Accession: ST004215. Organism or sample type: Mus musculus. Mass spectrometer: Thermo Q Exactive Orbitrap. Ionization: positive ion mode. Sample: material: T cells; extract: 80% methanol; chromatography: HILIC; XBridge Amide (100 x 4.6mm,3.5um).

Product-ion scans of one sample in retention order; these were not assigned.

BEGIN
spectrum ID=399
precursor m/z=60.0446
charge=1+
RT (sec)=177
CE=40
'54.053': 97
'55.307': 100
END

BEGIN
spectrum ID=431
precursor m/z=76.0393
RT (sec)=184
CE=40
'58.065': 53
'66.647': 42
'76.039': 100
END

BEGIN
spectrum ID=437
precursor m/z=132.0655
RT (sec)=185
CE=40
'69.070': 3
'86.096': 100
END

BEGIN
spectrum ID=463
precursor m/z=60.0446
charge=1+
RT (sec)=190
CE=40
'54.180': 85
'54.460': 68
'60.045': 100
END

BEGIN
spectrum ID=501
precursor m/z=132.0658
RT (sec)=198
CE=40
'69.070': 4
'86.096': 100
END

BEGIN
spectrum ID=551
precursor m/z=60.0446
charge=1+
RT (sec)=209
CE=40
'53.586': 91
'55.199': 100
'60.045': 81
END

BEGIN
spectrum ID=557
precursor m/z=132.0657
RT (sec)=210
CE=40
'69.070': 4
'86.096': 100
END

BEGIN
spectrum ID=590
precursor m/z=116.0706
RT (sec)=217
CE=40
'70.065': 100
'116.071': 27
END

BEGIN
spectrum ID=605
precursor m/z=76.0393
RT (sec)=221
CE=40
'54.887': 48
'58.065': 95
'63.929': 47
'76.039': 100
END

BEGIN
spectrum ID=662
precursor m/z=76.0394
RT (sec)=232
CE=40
'58.065': 100
'59.288': 27
'76.039': 66
END

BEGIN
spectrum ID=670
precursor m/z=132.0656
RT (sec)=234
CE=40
'69.070': 5
'86.096': 100
END

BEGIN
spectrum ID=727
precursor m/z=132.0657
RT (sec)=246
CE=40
'69.070': 4
'86.096': 100
END
